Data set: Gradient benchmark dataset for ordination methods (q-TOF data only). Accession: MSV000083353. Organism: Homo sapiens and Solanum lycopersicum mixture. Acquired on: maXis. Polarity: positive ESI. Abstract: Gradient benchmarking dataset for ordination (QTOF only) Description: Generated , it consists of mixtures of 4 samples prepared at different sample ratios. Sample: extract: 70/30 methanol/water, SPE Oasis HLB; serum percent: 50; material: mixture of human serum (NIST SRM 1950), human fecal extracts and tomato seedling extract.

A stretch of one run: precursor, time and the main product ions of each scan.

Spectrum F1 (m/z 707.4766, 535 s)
[649.441=100 / 337.098=35 / 453.209=32 / 128.146=30 / 299.228=30 / 305.251=30]

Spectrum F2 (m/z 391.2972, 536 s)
[137.061=100 / 177.093=49 / 165.092=36 / 191.107=22 / 163.076=14 / 138.065=11 / 178.097=10 / 109.064=6 / 135.118=5 / 151.076=4 / 166.095=4 / 137.098=4 / 205.124=4 / 164.084=3]

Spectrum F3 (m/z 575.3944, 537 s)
[517.367=100 / 518.366=49]

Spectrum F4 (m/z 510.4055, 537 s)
[104.108=100 / 184.076=97 / 329.206=13 / 125.002=13 / 86.097=9 / 155.013=8 / 173.021=8 / 185.077=7 / 447.240=7 / 166.063=6 / 98.986=6 / 465.245=6 / 256.264=5 / 293.178=5]

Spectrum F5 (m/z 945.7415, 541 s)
[484.352=100 / 485.359=75 / 486.364=13 / 483.345=7 / 484.292=5 / 321.274=5 / 322.272=2]

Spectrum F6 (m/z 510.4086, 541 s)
[184.074=100 / 104.107=33 / 508.376=23 / 125.001=20 / 181.029=14 / 165.092=10 / 185.080=9 / 240.097=8 / 86.098=7 / 355.214=6 / 105.110=5 / 508.319=5 / 155.009=4 / 334.210=4]

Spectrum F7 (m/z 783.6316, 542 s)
[485.359=100 / 484.352=46 / 486.363=31 / 321.276=4 / 487.366=4 / 483.345=2]

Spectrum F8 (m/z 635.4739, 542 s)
[355.216=100 / 373.226=49 / 356.218=18 / 337.204=16 / 374.228=11 / 184.074=4 / 357.219=3 / 338.212=2 / 378.232=2]

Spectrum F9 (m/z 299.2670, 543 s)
[109.102=100 / 95.087=94 / 123.118=73 / 107.086=68 / 141.129=59 / 133.102=52 / 119.086=45 / 81.070=38 / 121.103=33 / 105.071=33 / 147.117=31 / 91.055=21 / 245.227=19 / 97.101=18]

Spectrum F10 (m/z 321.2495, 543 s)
[189.079=100 / 95.088=73 / 309.210=63 / 193.125=63 / 137.099=58 / 201.048=58 / 239.124=55 / 261.097=53 / 149.132=53 / 217.078=51 / 187.058=50 / 241.136=49 / 247.090=48 / 143.132=44]

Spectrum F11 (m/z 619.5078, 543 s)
[321.240=100 / 322.243=19 / 540.007=3 / 323.247=2]

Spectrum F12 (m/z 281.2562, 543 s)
[95.086=100 / 107.087=61 / 91.055=56 / 105.071=55 / 109.103=54 / 123.118=51 / 119.087=40 / 147.120=32 / 133.102=26 / 93.070=22 / 81.072=20 / 121.101=18 / 141.127=16 / 135.119=12]

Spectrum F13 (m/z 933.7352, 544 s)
[635.455=100 / 636.459=37 / 355.216=27 / 373.226=14 / 637.462=8 / 337.205=5 / 356.219=5 / 374.231=2]

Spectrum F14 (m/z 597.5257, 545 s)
[299.259=100 / 141.128=28 / 253.254=22 / 281.248=21 / 300.262=19 / 263.238=17 / 245.228=16 / 123.118=6 / 235.242=5 / 97.102=4 / 179.144=4 / 254.257=4 / 109.102=4 / 111.118=4]

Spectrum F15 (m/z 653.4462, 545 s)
[371.188=100 / 373.189=59 / 215.060=28 / 372.191=27 / 375.185=19 / 271.085=18 / 289.095=17 / 353.177=12 / 355.179=12 / 374.191=11 / 391.199=11 / 299.115=11 / 203.024=9 / 217.055=9]

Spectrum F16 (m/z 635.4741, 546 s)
[355.216=100 / 373.226=54 / 356.219=20 / 337.205=20 / 374.231=10 / 338.212=4 / 378.232=3 / 357.222=2 / 321.236=2]

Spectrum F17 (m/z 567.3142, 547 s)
[165.092=100 / 508.284=58 / 180.111=38 / 494.278=31 / 565.398=31 / 290.127=31 / 310.284=29]

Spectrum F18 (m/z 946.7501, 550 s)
[484.352=100 / 485.359=72 / 486.361=16 / 483.345=4 / 321.276=4]

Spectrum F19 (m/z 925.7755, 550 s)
[165.092=100 / 445.366=14 / 166.097=11 / 446.367=7 / 427.358=4 / 205.126=3 / 484.353=3 / 293.288=2]

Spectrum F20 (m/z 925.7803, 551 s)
[165.092=100 / 445.367=18 / 166.096=12 / 427.358=5 / 446.369=5 / 205.123=3 / 484.347=2 / 275.274=2 / 293.284=2]

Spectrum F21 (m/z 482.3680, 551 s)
[321.277=100 / 165.092=62 / 322.281=25 / 166.096=10 / 137.098=6 / 187.037=5 / 203.107=4 / 109.102=4 / 337.205=4 / 336.221=3 / 278.159=3 / 204.071=3 / 480.322=3 / 133.978=3]

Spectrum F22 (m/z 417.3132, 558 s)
[165.093=100 / 137.061=51 / 166.095=15 / 137.097=10 / 119.087=7 / 205.117=7 / 164.084=6 / 135.120=5 / 109.065=5 / 121.102=5 / 138.065=5 / 175.112=4 / 177.092=4 / 95.086=4]

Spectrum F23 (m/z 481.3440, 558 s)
[165.092=100 / 321.278=39 / 166.096=7 / 205.117=7 / 317.250=5 / 137.097=5 / 318.252=3 / 149.093=3 / 206.127=3 / 138.102=2 / 301.229=2 / 134.108=2 / 228.983=2 / 191.107=2]

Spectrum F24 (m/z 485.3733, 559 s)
[321.278=100 / 322.282=21 / 165.094=5 / 186.060=4 / 187.068=4 / 109.099=4 / 317.198=4 / 166.091=4 / 483.345=4 / 299.201=3 / 119.052=3 / 125.063=3 / 434.984=3 / 356.249=3]

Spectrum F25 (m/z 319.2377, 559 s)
[165.092=100 / 137.098=16 / 166.097=15 / 109.101=8 / 110.101=3 / 245.153=3 / 91.054=3 / 191.116=3 / 163.109=3]

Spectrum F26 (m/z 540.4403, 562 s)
[340.320=100 / 283.263=50 / 341.325=33 / 102.093=11 / 184.073=11 / 123.118=11 / 103.097=8 / 284.265=8 / 300.288=8 / 256.263=6 / 285.268=6 / 366.336=5 / 311.293=4 / 517.285=4]

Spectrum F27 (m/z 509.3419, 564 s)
[245.049=100 / 165.091=78 / 205.123=43 / 285.080=35 / 246.054=12 / 166.095=7 / 151.080=7 / 206.127=6 / 286.077=5 / 137.095=5 / 177.127=4 / 204.116=4 / 109.104=4 / 136.083=4]

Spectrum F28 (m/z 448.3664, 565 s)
[191.108=100 / 164.085=28 / 189.092=14 / 152.084=14 / 151.076=13 / 192.112=13 / 165.092=10 / 203.108=10 / 430.341=4 / 190.101=4 / 412.340=4 / 431.344=3 / 153.086=3 / 163.114=3]

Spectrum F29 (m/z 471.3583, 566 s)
[321.277=100 / 322.280=21 / 151.075=12 / 469.296=11 / 173.064=8 / 213.092=8 / 417.232=8 / 159.111=8 / 310.191=7 / 275.199=7 / 191.104=7 / 123.119=6 / 203.181=6 / 310.264=6]

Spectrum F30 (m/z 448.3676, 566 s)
[191.107=100 / 164.084=23 / 189.093=16 / 192.112=14 / 152.085=11 / 151.077=8 / 165.089=6 / 190.094=4 / 203.108=4 / 430.338=4 / 163.109=3 / 176.081=3 / 279.267=2 / 412.332=2]

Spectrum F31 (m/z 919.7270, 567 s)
[471.343=100 / 472.347=30 / 470.336=24 / 473.349=5 / 469.329=4 / 321.279=2]

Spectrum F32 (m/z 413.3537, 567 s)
[151.077=100 / 191.107=34 / 177.093=33 / 205.124=24 / 217.124=12 / 189.091=10 / 203.107=9 / 176.080=7 / 188.086=7 / 135.081=6 / 206.126=6 / 219.139=6 / 231.136=5 / 178.095=5]

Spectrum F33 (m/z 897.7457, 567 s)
[431.351=100 / 432.354=28 / 151.076=26 / 413.341=11 / 221.118=10 / 205.122=9 / 177.092=7 / 191.107=6 / 433.353=5 / 231.139=4 / 203.108=4 / 152.082=4 / 431.274=3 / 165.089=3]

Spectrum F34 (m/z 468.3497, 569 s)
[151.078=100 / 321.276=29 / 177.090=15 / 161.135=14 / 206.124=13 / 165.095=13 / 152.079=12 / 191.113=12 / 231.136=12 / 151.037=10 / 193.084=9 / 243.047=9 / 213.088=8 / 192.113=8]

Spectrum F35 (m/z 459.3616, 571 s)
[165.092=100 / 205.122=18 / 164.082=15 / 442.342=10 / 166.100=10 / 149.099=8 / 203.107=8 / 137.099=8 / 191.111=6 / 165.056=6 / 109.103=6 / 163.110=4 / 145.104=4 / 189.086=4]

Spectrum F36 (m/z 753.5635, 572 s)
[592.434=100 / 593.435=50 / 610.450=25 / 594.436=11 / 611.452=11 / 608.424=8 / 165.091=7 / 612.460=7 / 717.529=6 / 719.535=4 / 184.079=3 / 751.536=3 / 532.435=3 / 593.351=3]

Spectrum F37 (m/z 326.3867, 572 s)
[186.222=100 / 187.224=45 / 228.898=15]

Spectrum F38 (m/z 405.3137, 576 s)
[151.077=100 / 191.108=27 / 152.080=11 / 177.090=6 / 188.107=5 / 205.121=5 / 373.175=5 / 228.140=4 / 357.236=4 / 175.076=4 / 187.107=4 / 198.098=3 / 321.211=3 / 163.116=3]

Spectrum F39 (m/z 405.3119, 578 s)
[151.076=100 / 191.108=13 / 152.080=11 / 123.081=6 / 205.123=3 / 177.093=3]

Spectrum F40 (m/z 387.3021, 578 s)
[191.109=100 / 151.076=27 / 205.123=26 / 177.094=13 / 175.114=13 / 176.084=10 / 192.111=9 / 189.125=9 / 174.103=5 / 163.110=5 / 311.186=5 / 176.116=5 / 173.096=5 / 176.158=5]

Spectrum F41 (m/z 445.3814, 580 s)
[165.093=100 / 329.199=36 / 149.098=26 / 311.192=9 / 151.075=9 / 330.204=8 / 166.096=7 / 293.188=5 / 191.107=5 / 323.190=5 / 121.106=5 / 387.285=5 / 137.096=5 / 147.117=4]

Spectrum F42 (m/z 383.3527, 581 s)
[173.110=100 / 160.102=67 / 174.117=59 / 364.318=47 / 303.191=37 / 187.123=33 / 131.088=30 / 221.066=27 / 91.057=25 / 381.336=24 / 81.074=24 / 107.086=24 / 279.160=23]

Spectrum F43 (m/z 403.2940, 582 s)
[151.076=100 / 191.108=16 / 133.975=9 / 152.084=7 / 117.962=7 / 148.966=6 / 150.070=6 / 205.121=6 / 287.948=6 / 373.955=6 / 115.962=6 / 329.956=5 / 135.970=5 / 243.935=5]

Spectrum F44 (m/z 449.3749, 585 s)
[151.076=100 / 191.108=60 / 177.091=29 / 205.123=25 / 165.091=19 / 152.081=12 / 192.110=11 / 178.093=9 / 189.094=7 / 217.124=4 / 95.087=4 / 206.126=4 / 203.106=4 / 179.112=3]

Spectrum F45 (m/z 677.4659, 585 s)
[184.079=100 / 620.444=45 / 619.447=42 / 321.235=41 / 337.194=34 / 381.220=33 / 185.077=27 / 209.079=27 / 190.876=26 / 361.229=25 / 531.978=25]

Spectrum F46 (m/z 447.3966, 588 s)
[165.092=100 / 151.077=36 / 191.107=23 / 166.095=16 / 149.098=8 / 177.091=8 / 205.125=8 / 137.095=6 / 164.084=6 / 175.110=5 / 152.080=5 / 177.051=5 / 173.097=4 / 189.084=4]

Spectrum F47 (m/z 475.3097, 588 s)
[251.050=100 / 307.110=92 / 363.170=71 / 252.054=19 / 364.179=12 / 165.094=10 / 308.109=8 / 109.102=8 / 269.055=6 / 111.047=5 / 173.134=4]

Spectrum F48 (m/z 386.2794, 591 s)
[135.045=100 / 303.184=28 / 313.176=13 / 384.346=12 / 161.060=10 / 285.176=9 / 133.069=7 / 383.339=5 / 225.044=5 / 267.162=5 / 131.049=5 / 135.972=4 / 177.086=4 / 175.074=4]

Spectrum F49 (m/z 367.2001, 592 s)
[174.991=100 / 189.006=40 / 148.962=23 / 176.986=23 / 177.004=22 / 185.012=20 / 199.026=19 / 181.054=19 / 173.010=18 / 116.973=18 / 131.001=16 / 167.035=15 / 170.997=15 / 149.012=14]

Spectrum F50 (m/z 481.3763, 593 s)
[225.091=100 / 479.301=32 / 451.354=27 / 321.279=26 / 319.259=26 / 479.347=19 / 166.100=15 / 339.247=15 / 161.136=12 / 163.111=10 / 479.388=10 / 297.190=10 / 188.154=10 / 193.078=10]

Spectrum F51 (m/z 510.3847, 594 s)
[369.352=100 / 142.027=86 / 161.131=69 / 147.116=53 / 149.134=29 / 243.211=24 / 109.102=24 / 370.356=23 / 175.150=22 / 215.179=18 / 229.200=18 / 259.244=17 / 133.101=16 / 135.118=15]

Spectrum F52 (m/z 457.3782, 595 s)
[203.181=100 / 191.180=92 / 189.162=30 / 204.187=24 / 119.087=17 / 133.102=17 / 147.117=16 / 249.183=16 / 163.150=15 / 109.103=14 / 135.120=12 / 217.193=11 / 231.210=11 / 165.089=10]

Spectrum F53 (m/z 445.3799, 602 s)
[165.092=100 / 203.108=17 / 166.097=10 / 177.092=7 / 137.097=7 / 189.091=4 / 191.107=3 / 217.125=3 / 149.098=2 / 231.140=2]

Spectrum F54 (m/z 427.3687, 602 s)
[165.092=100 / 203.108=84 / 189.091=29 / 177.092=17 / 204.108=15 / 191.104=14 / 166.097=10 / 149.097=8 / 137.096=8 / 217.124=8 / 231.138=7 / 179.108=5 / 205.125=5 / 109.105=5]

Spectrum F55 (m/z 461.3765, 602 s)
[225.044=100 / 299.063=90 / 203.108=77 / 165.092=60 / 223.065=43 / 300.064=24 / 166.099=19 / 281.054=16 / 229.122=14 / 191.107=13 / 226.045=12 / 444.356=12 / 285.010=11 / 167.056=11]

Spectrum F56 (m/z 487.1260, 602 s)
[485.359=100 / 485.111=30 / 321.277=4 / 485.265=4 / 119.089=2 / 142.088=2 / 225.066=2 / 191.086=2 / 226.063=2 / 258.012=2 / 429.241=2 / 186.958=2 / 228.098=2 / 446.194=2]

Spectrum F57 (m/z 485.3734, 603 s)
[483.341=100 / 165.096=87 / 226.044=69 / 321.274=59 / 303.067=53 / 300.066=49 / 237.117=48 / 304.062=47 / 252.181=41 / 225.054=41 / 151.078=39 / 287.005=38 / 430.348=38 / 302.063=37]

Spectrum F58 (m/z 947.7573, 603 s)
[485.358=100 / 484.351=37 / 486.361=27 / 487.363=4 / 321.274=3]

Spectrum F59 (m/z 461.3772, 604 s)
[165.093=100 / 203.108=85 / 225.046=21 / 299.062=18 / 166.099=16 / 444.358=14 / 191.105=13 / 135.082=12 / 178.098=12 / 229.122=10 / 205.123=10 / 179.070=9 / 149.097=9 / 123.122=9]

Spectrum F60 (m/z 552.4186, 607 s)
[184.075=100 / 104.109=21 / 159.106=11 / 185.078=10 / 109.106=6 / 163.074=6 / 186.073=5]

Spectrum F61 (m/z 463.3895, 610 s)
[205.123=100 / 165.093=68 / 166.097=17 / 178.099=14 / 203.107=14 / 206.125=11 / 149.095=8 / 223.070=6 / 444.368=6 / 164.084=5 / 217.125=4 / 207.128=4 / 137.099=4 / 175.113=4]

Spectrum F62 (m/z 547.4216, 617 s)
[311.190=100 / 329.199=45 / 293.179=19 / 312.192=15 / 330.199=4 / 294.183=3 / 315.192=2]

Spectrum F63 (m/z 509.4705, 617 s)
[237.221=100 / 219.212=72 / 135.117=43 / 149.134=39 / 142.029=34 / 109.101=31 / 107.086=24 / 177.164=21 / 121.100=20 / 95.086=19 / 473.430=18 / 163.151=18 / 507.362=17 / 153.129=16]

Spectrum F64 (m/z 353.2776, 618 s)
[189.006=100 / 174.991=71 / 185.011=59 / 199.029=38 / 176.988=33 / 157.018=33 / 143.001=28 / 131.000=28 / 170.994=27 / 187.007=25 / 203.023=25 / 149.011=21 / 140.984=21 / 169.020=21]

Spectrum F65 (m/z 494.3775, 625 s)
[322.348=100 / 340.358=25 / 323.347=13 / 420.321=10 / 184.078=8 / 155.015=6 / 133.102=6 / 105.067=6 / 341.361=5 / 67.014=5 / 197.081=5 / 98.090=5]

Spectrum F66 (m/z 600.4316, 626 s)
[221.154=100 / 203.145=53 / 157.100=50 / 165.093=47 / 352.240=42 / 197.135=41 / 183.117=38 / 303.197=37 / 171.117=37 / 185.133=36 / 145.103=36 / 233.152=30 / 237.148=30 / 159.121=28]

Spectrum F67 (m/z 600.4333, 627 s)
[221.154=100 / 165.093=80 / 352.241=50 / 203.144=47 / 303.194=46 / 157.103=42 / 233.156=35 / 197.134=34 / 171.118=33 / 133.101=30 / 145.101=29 / 185.132=29 / 159.117=28 / 195.117=27]

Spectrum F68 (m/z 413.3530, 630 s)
[151.076=100 / 191.106=46 / 165.093=31 / 177.092=25 / 331.213=24 / 205.122=21 / 203.108=17 / 193.113=13 / 95.085=13 / 152.076=13 / 189.093=12 / 166.097=10 / 119.087=9 / 313.201=9]

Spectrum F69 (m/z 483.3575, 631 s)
[321.278=100 / 481.358=70 / 481.406=19 / 322.276=15 / 283.255=13 / 133.103=13 / 481.282=12 / 193.883=12 / 251.200=12 / 211.112=12 / 174.989=11 / 299.200=10]

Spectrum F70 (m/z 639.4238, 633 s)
[621.387=100 / 547.344=84 / 177.087=84 / 622.385=35 / 565.335=35 / 418.226=28 / 261.147=27 / 327.163=26 / 326.177=23 / 178.091=22 / 201.021=21 / 339.123=19 / 205.122=19 / 215.138=19]

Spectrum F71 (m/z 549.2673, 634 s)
[521.251=100 / 193.083=78 / 311.189=76 / 149.013=70 / 212.033=61 / 490.243=54 / 237.114=52 / 287.191=51 / 197.118=47 / 246.984=47 / 431.281=45 / 461.197=45 / 494.008=45 / 281.176=44]

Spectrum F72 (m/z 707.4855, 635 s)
[582.378=100 / 583.380=34 / 584.386=7 / 328.155=7 / 184.074=7 / 564.374=6 / 151.076=5 / 535.341=5 / 311.187=5 / 403.279=4 / 124.056=4 / 321.231=4 / 385.286=4 / 145.000=4]

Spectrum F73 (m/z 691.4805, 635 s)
[184.073=100 / 633.454=12 / 191.009=8 / 282.286=7 / 319.225=7 / 657.892=7 / 594.045=7]

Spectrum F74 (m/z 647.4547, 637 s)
[589.423=100 / 529.317=41 / 187.001=35 / 292.290=33]

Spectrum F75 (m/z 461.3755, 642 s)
[165.092=100 / 444.361=19 / 205.120=16 / 166.098=15 / 164.085=11 / 119.086=10 / 177.092=9 / 137.098=8 / 95.086=8 / 136.092=6 / 149.100=6 / 133.068=5 / 173.098=5 / 426.345=5]

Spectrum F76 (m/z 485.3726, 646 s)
[321.276=100 / 322.281=28 / 483.342=12 / 323.282=4 / 186.069=4 / 209.084=3 / 274.941=2]

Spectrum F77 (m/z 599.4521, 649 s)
[337.206=100 / 319.195=25 / 338.210=22 / 355.215=8 / 320.200=5 / 221.156=4 / 303.199=4 / 352.239=3 / 165.091=3 / 157.101=3 / 339.210=3 / 233.153=3 / 207.137=3 / 203.145=3]

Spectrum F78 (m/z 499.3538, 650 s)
[497.357=100 / 123.045=62 / 483.344=61 / 123.119=59 / 255.119=51 / 79.056=51 / 279.180=45 / 121.101=44 / 496.242=44 / 359.032=42 / 189.093=41 / 423.094=41 / 164.081=41]

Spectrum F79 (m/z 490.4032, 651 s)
[206.084=100 / 337.207=75 / 224.095=74 / 339.274=70 / 178.078=64 / 158.063=62 / 428.343=56 / 207.088=49 / 214.122=46 / 136.074=44 / 197.080=43 / 159.122=42 / 400.382=38 / 121.072=38]

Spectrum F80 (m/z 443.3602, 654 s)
[149.097=100 / 188.071=13 / 150.100=11 / 146.061=6 / 165.092=6 / 159.093=6 / 339.220=4 / 121.104=3 / 189.130=3 / 107.085=2 / 189.172=2 / 205.094=2]

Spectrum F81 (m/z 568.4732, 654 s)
[368.352=100 / 311.296=29 / 369.353=26 / 123.120=23 / 312.295=16 / 370.360=10 / 102.092=8 / 394.358=7 / 184.073=5 / 143.088=5 / 145.104=5 / 239.109=5 / 330.215=5 / 146.035=5]

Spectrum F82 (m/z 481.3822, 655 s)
[149.098=100 / 479.326=65 / 451.360=50 / 399.323=38 / 323.146=29 / 259.172=28]

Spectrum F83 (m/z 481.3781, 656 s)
[451.356=100 / 149.094=36 / 479.357=28 / 399.326=22 / 479.307=19 / 221.101=17 / 320.244=17]

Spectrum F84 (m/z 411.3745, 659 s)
[203.181=100 / 161.134=87 / 175.149=79 / 109.102=73 / 147.118=59 / 189.165=54 / 133.102=54 / 107.087=54 / 135.116=53 / 191.181=53 / 177.165=53 / 121.101=51 / 215.181=50 / 201.164=45]

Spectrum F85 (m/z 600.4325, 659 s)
[337.206=100 / 338.214=35 / 221.154=33 / 319.194=29 / 165.093=23 / 133.102=21 / 233.154=21 / 286.191=20 / 157.102=19 / 303.198=18 / 355.218=18 / 161.097=17 / 352.233=17 / 211.150=14]

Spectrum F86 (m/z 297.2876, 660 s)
[121.102=100 / 107.086=95 / 135.117=89 / 93.070=67 / 149.134=54 / 109.102=46 / 95.087=45 / 111.082=31 / 97.066=31 / 163.150=31 / 97.101=27 / 111.118=21 / 91.054=21 / 247.243=19]

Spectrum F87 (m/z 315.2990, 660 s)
[121.102=100 / 135.118=73 / 109.103=72 / 107.086=69 / 149.133=66 / 93.072=62 / 247.242=50 / 95.087=40 / 97.066=38 / 111.080=29 / 177.166=29 / 139.113=28 / 191.179=26 / 163.152=26]

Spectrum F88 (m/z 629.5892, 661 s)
[297.279=100 / 265.253=90 / 247.242=83 / 298.280=24 / 266.256=19 / 135.118=19 / 163.149=19 / 149.135=16 / 248.245=14 / 177.165=10 / 191.179=10 / 121.102=10 / 167.145=9 / 153.128=8]

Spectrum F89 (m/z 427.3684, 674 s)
[201.164=100 / 215.180=66 / 189.164=54 / 161.134=45 / 187.149=43 / 147.120=42 / 145.102=42 / 175.149=42 / 149.133=38 / 177.164=29 / 135.118=28 / 173.133=28 / 133.101=28 / 409.349=27]

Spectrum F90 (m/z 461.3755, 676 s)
[149.097=100 / 165.093=16 / 150.101=13 / 203.108=3 / 166.097=3 / 177.090=3 / 203.142=3 / 191.105=2 / 427.356=2]

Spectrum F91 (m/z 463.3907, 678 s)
[165.092=100 / 149.098=32 / 205.123=30 / 191.107=19 / 177.093=17 / 203.107=17 / 427.360=14 / 166.095=13 / 219.139=12 / 231.141=9 / 175.114=8 / 163.113=8 / 189.092=8 / 217.120=6]
